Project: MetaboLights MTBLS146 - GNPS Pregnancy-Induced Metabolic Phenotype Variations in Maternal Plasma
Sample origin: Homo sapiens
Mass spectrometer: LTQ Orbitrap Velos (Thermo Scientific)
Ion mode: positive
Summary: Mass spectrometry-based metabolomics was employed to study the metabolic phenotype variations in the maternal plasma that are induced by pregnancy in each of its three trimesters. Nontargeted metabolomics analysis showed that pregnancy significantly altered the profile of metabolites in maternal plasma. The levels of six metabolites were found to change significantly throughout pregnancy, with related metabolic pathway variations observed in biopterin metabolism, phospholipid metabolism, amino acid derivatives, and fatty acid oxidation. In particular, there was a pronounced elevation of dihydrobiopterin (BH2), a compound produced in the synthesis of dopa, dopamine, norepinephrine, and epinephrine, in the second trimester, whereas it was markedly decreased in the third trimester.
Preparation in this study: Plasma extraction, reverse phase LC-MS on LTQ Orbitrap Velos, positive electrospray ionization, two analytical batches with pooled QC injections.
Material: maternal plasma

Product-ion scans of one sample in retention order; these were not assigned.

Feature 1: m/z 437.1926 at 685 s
(159.140 2) / (169.184 1) / (231.249 1) / (243.186 3) / (259.177 3) / (261.289 1) / (303.225 100) / (304.231 4) / (377.282 4) / (391.359 3) / (392.371 2) / (393.274 2) / (405.308 4) / (407.189 9) / (408.266 2) / (409.213 1) / (418.657 2) / (419.373 8) / (420.453 1)

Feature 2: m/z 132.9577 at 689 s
(87.105 8) / (88.039 4) / (88.982 92) / (90.010 3) / (101.117 100) / (103.086 2) / (105.108 32) / (115.033 1) / (119.042 2)

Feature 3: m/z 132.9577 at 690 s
(87.068 12) / (89.011 100) / (89.998 4) / (91.113 6) / (101.033 97) / (103.061 2) / (105.104 46) / (106.129 2) / (115.117 1) / (119.007 3)

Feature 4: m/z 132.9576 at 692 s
(87.107 9) / (88.976 95) / (90.036 2) / (91.063 5) / (101.016 100) / (103.132 2) / (105.083 27) / (115.135 2) / (119.079 3)

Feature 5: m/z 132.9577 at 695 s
(87.035 7) / (88.066 3) / (89.000 90) / (89.971 2) / (91.085 5) / (101.018 100) / (102.112 1) / (103.046 2) / (105.116 29) / (119.119 2)

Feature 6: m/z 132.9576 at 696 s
(87.096 7) / (87.966 3) / (88.976 94) / (90.073 4) / (101.003 100) / (103.063 2) / (105.084 28) / (106.053 2) / (115.135 1) / (119.100 3)

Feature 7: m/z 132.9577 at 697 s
(87.092 6) / (88.983 95) / (90.029 3) / (101.029 100) / (103.088 1) / (105.100 25) / (115.119 1) / (119.065 4)

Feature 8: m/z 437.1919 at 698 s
(229.202 2) / (243.149 2) / (259.202 2) / (303.238 100) / (304.327 6) / (325.211 1) / (377.244 4) / (379.319 5) / (381.393 1) / (391.336 7) / (392.406 3) / (393.339 2) / (401.240 2) / (404.663 2) / (405.316 8) / (406.419 2) / (407.336 8) / (408.347 2) / (409.148 2) / (418.343 2) / (419.401 11) / (420.471 1)

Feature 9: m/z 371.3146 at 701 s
(111.146 15) / (129.103 50) / (147.089 38) / (241.234 39) / (259.246 100) / (297.148 1) / (311.116 19) / (325.328 1) / (339.195 13) / (353.317 4) / (355.181 3)

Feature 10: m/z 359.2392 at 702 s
(167.167 6) / (185.101 28) / (209.017 5) / (247.042 9) / (273.253 4) / (281.280 4) / (297.264 4) / (299.085 100) / (303.284 14) / (312.386 7) / (313.296 21) / (314.303 4) / (315.280 18) / (316.340 6) / (317.239 6) / (326.255 4) / (327.284 37) / (328.944 7) / (331.238 9) / (341.363 76) / (343.153 5) / (345.321 6)

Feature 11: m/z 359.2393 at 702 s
(167.181 9) / (185.111 22) / (245.245 5) / (275.159 5) / (285.198 11) / (299.180 100) / (301.239 6) / (303.332 21) / (312.261 4) / (313.292 29) / (315.355 14) / (316.264 8) / (317.320 7) / (323.334 5) / (327.252 49) / (328.374 7) / (329.266 10) / (331.406 9) / (341.366 62) / (348.967 6)

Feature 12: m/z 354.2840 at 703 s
(103.124 100) / (119.110 2) / (163.139 1) / (175.106 92) / (309.243 1) / (322.250 1) / (335.344 2) / (337.349 20)

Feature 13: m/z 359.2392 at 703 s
(135.127 5) / (167.049 5) / (185.124 34) / (227.240 7) / (247.024 9) / (285.131 12) / (297.086 10) / (299.071 100) / (301.280 10) / (303.156 12) / (304.233 6) / (313.249 8) / (314.355 16) / (315.223 24) / (317.315 5) / (323.298 5) / (327.347 53) / (329.335 13) / (331.025 9) / (341.327 76) / (342.895 9) / (345.421 6)

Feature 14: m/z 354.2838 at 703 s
(103.086 100) / (119.030 1) / (163.186 2) / (175.117 91) / (309.204 1) / (322.119 1) / (335.336 1) / (337.198 27)

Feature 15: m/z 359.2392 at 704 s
(185.090 29) / (197.160 4) / (247.073 5) / (271.313 4) / (285.138 11) / (296.320 5) / (299.081 100) / (300.090 9) / (302.361 5) / (309.352 6) / (312.359 4) / (313.293 17) / (315.351 16) / (316.261 4) / (327.181 31) / (328.227 4) / (329.040 7) / (330.224 4) / (331.324 9) / (341.377 63) / (342.425 9)

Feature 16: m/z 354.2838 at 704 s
(103.113 100) / (119.085 1) / (163.093 1) / (175.106 88) / (308.118 1) / (310.139 1) / (337.152 27)

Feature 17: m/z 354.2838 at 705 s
(103.110 100) / (119.068 1) / (163.167 1) / (175.120 91) / (335.387 1) / (337.331 22)

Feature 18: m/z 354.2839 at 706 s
(103.110 100) / (163.146 1) / (175.075 91) / (309.271 1) / (337.184 25)

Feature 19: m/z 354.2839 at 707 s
(103.079 100) / (163.173 1) / (175.060 87) / (309.245 1) / (322.218 2) / (337.299 22)

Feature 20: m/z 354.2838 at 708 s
(103.129 100) / (163.137 1) / (175.125 92) / (309.041 2) / (322.271 1) / (337.322 22)

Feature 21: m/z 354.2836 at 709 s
(103.105 100) / (119.135 1) / (163.151 1) / (175.103 89) / (309.265 1) / (322.265 1) / (337.339 24)

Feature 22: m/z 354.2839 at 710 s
(103.111 100) / (119.156 1) / (163.155 2) / (175.121 90) / (308.328 1) / (309.231 2) / (335.252 1) / (336.698 5) / (337.376 20)

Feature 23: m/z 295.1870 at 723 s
(171.204 3) / (183.044 65) / (223.063 3) / (232.918 100) / (235.035 3) / (237.076 3) / (238.274 7) / (245.143 7) / (249.180 7) / (250.268 6) / (251.156 12) / (252.270 5) / (253.228 4) / (254.240 4) / (262.250 5) / (263.259 35) / (265.208 12) / (266.223 4) / (267.296 6) / (277.290 47) / (279.230 6) / (280.313 5)

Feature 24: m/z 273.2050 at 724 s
(129.156 6) / (143.088 74) / (161.075 100) / (175.224 1) / (185.206 1) / (213.238 1) / (214.205 2) / (215.207 5) / (216.230 2) / (217.230 2) / (227.217 4) / (228.172 4) / (229.156 5) / (230.173 3) / (231.122 2) / (240.256 2) / (241.213 19) / (242.276 2) / (243.143 2) / (245.240 2) / (255.313 4) / (259.186 1)

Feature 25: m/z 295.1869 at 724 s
(183.027 65) / (218.927 4) / (223.169 4) / (232.896 100) / (233.909 6) / (235.099 3) / (237.193 5) / (238.290 4) / (240.244 4) / (249.274 6) / (250.209 5) / (251.015 11) / (252.211 6) / (259.326 5) / (262.238 3) / (263.298 28) / (264.269 4) / (265.177 9) / (266.208 5) / (267.224 3) / (277.202 49) / (279.305 4)

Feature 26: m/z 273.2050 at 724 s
(111.087 4) / (129.092 7) / (143.026 75) / (161.058 100) / (189.122 1) / (199.070 2) / (214.231 2) / (215.216 5) / (216.204 1) / (227.228 3) / (228.185 3) / (229.276 3) / (230.253 3) / (231.253 3) / (241.185 20) / (243.218 2) / (245.281 1) / (255.269 3) / (259.205 1)

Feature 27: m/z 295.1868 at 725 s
(161.165 6) / (171.159 3) / (179.217 5) / (183.081 62) / (232.902 100) / (233.856 6) / (237.242 4) / (238.215 5) / (245.287 6) / (251.244 9) / (252.244 5) / (253.228 6) / (259.182 8) / (262.194 5) / (263.305 28) / (265.136 13) / (266.286 3) / (267.273 5) / (277.314 45) / (278.338 4) / (279.277 3) / (280.295 4)

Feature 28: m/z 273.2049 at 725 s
(111.142 2) / (129.084 7) / (143.079 70) / (161.059 100) / (215.190 4) / (216.182 2) / (217.204 1) / (227.285 2) / (228.273 4) / (229.245 2) / (230.280 2) / (231.294 1) / (241.119 19) / (243.102 2) / (245.192 1)

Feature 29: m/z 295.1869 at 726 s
(183.087 67) / (197.214 3) / (199.212 4) / (218.876 4) / (223.251 5) / (232.913 100) / (233.934 3) / (238.219 8) / (240.229 3) / (249.237 4) / (250.182 5) / (251.133 13) / (252.310 3) / (254.258 4) / (263.261 35) / (265.159 11) / (267.291 9) / (276.329 3) / (277.296 49) / (278.329 4) / (280.229 5) / (286.818 3)

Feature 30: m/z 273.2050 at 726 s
(111.146 3) / (129.054 6) / (143.068 74) / (161.066 100) / (175.132 1) / (185.201 1) / (201.218 2) / (213.205 1) / (214.168 2) / (215.264 3) / (216.145 2) / (217.223 2) / (227.185 3) / (228.210 5) / (229.192 4) / (230.173 3) / (231.174 3) / (241.171 15) / (242.236 3) / (245.133 2)

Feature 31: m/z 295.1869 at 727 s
(171.206 3) / (183.038 41) / (218.746 5) / (232.835 100) / (234.017 7) / (235.112 3) / (238.145 3) / (245.305 3) / (251.180 5) / (252.153 3) / (253.276 3) / (254.180 2) / (259.307 4) / (263.213 20) / (264.175 4) / (265.228 8) / (266.281 2) / (267.219 7) / (277.270 36) / (279.238 5) / (280.252 3) / (286.819 3)

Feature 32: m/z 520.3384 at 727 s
(185.171 2) / (258.239 2) / (443.422 1) / (502.456 100) / (503.072 68)

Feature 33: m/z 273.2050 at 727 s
(111.121 3) / (129.034 7) / (143.026 76) / (161.040 100) / (162.032 2) / (175.109 1) / (213.151 2) / (214.155 2) / (215.226 5) / (227.215 3) / (228.190 3) / (229.159 5) / (230.162 3) / (231.212 2) / (240.154 1) / (241.183 16) / (242.124 2) / (243.092 3) / (245.190 2) / (256.262 1) / (259.254 2) / (263.735 1)

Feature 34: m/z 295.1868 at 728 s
(171.158 2) / (179.163 2) / (183.121 45) / (199.231 1) / (202.814 1) / (210.259 1) / (218.940 4) / (221.270 2) / (223.124 2) / (232.925 100) / (233.955 6) / (235.023 2) / (237.288 5) / (238.280 5) / (239.242 3) / (251.096 9) / (252.281 5) / (262.323 6) / (264.240 8) / (265.108 12) / (266.065 2) / (277.314 30)

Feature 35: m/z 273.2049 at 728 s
(111.136 5) / (129.043 6) / (143.080 74) / (161.053 100) / (161.978 1) / (175.152 1) / (201.197 1) / (215.224 3) / (216.245 4) / (217.243 2) / (227.199 4) / (228.215 6) / (229.154 4) / (230.211 4) / (231.137 3) / (235.734 3) / (241.197 16) / (242.220 2) / (243.114 3) / (245.152 2) / (255.303 3) / (263.716 4)

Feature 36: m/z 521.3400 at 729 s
(443.466 2) / (502.593 100) / (503.446 89) / (504.318 5)

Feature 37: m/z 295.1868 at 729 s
(171.145 2) / (183.069 38) / (197.240 3) / (218.872 3) / (232.909 100) / (233.910 6) / (235.145 2) / (237.163 3) / (238.196 3) / (249.248 3) / (250.278 3) / (251.109 10) / (252.182 4) / (259.185 3) / (264.206 8) / (265.133 14) / (266.287 4) / (267.169 4) / (277.284 28) / (278.167 2) / (280.276 2) / (286.782 4)

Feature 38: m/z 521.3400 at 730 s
(185.182 7) / (258.241 3) / (443.358 2) / (503.469 100) / (504.216 4)

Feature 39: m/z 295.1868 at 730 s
(183.039 34) / (218.955 3) / (223.097 3) / (225.228 3) / (232.871 100) / (233.894 6) / (237.229 4) / (238.218 6) / (239.229 3) / (249.233 3) / (250.307 8) / (251.069 9) / (252.202 4) / (253.258 6) / (259.048 4) / (263.246 14) / (264.327 4) / (265.186 8) / (267.337 5) / (277.193 28) / (277.969 4) / (280.271 6)

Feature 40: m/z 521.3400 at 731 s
(185.175 3) / (258.226 1) / (502.659 100) / (503.589 53)

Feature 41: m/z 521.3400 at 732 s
(185.189 3) / (258.282 1) / (443.424 1) / (502.726 100) / (503.531 39) / (504.477 1)

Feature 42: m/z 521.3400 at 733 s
(185.198 5) / (258.259 3) / (443.355 2) / (461.366 1) / (503.444 100) / (504.255 4)

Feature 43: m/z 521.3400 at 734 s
(185.197 3) / (258.287 1) / (443.416 1) / (502.669 100) / (503.500 51) / (504.452 1)

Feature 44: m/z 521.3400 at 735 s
(185.184 3) / (258.256 2) / (443.394 1) / (502.529 100) / (503.218 57) / (504.010 4)

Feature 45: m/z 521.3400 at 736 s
(185.189 6) / (258.251 3) / (443.345 2) / (461.381 2) / (503.545 100) / (504.238 4)

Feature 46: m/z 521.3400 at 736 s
(185.185 3) / (258.285 1) / (461.419 1) / (502.684 100) / (503.531 60) / (504.319 1)

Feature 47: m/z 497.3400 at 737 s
(185.139 5) / (258.262 1) / (478.684 100) / (479.584 63)

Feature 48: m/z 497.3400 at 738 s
(185.086 4) / (478.659 100) / (479.420 38) / (480.059 1)

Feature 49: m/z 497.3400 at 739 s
(185.106 3) / (478.663 100) / (479.392 25) / (480.070 1)

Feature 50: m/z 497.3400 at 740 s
(184.123 100) / (185.124 9) / (258.208 2) / (479.406 98) / (480.083 5)

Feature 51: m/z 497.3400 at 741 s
(185.107 3) / (478.674 100) / (479.442 28)

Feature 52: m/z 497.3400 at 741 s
(184.107 100) / (185.082 8) / (258.210 2) / (419.416 1) / (479.409 91) / (480.199 2)

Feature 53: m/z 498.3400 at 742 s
(184.081 35) / (185.067 13) / (186.061 4) / (479.396 100) / (480.344 53) / (480.945 2)

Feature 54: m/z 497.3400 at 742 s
(185.081 11) / (258.168 3) / (419.333 2) / (479.367 100) / (479.978 6)

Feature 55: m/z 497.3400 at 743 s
(184.086 100) / (185.043 7) / (258.162 2) / (419.340 1) / (479.319 75) / (480.005 4)

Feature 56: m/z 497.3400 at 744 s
(184.085 30) / (185.060 2) / (478.573 100) / (479.363 26)

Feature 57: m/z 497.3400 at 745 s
(185.104 4) / (258.249 1) / (478.537 100) / (479.225 85)

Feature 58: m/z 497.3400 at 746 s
(184.057 46) / (185.084 5) / (478.378 100) / (479.342 65)

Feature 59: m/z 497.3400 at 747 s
(184.096 94) / (185.070 8) / (258.203 2) / (479.387 100)

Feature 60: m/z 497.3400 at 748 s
(185.066 9) / (258.166 2) / (419.326 2) / (479.353 100)

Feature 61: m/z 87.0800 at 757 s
(55.030 100) / (56.998 11) / (58.912 1) / (69.120 10)

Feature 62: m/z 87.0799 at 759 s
(55.042 100) / (57.055 12) / (59.013 2) / (69.055 10)

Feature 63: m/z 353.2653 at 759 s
(239.187 11) / (241.302 11) / (269.231 10) / (279.314 23) / (280.329 12) / (281.254 31) / (283.250 15) / (293.150 46) / (294.132 13) / (296.254 14) / (297.371 34) / (306.269 19) / (307.319 44) / (309.379 62) / (311.182 11) / (321.314 58) / (322.304 35) / (323.040 100) / (325.152 49) / (334.409 16) / (335.363 83) / (340.989 18)
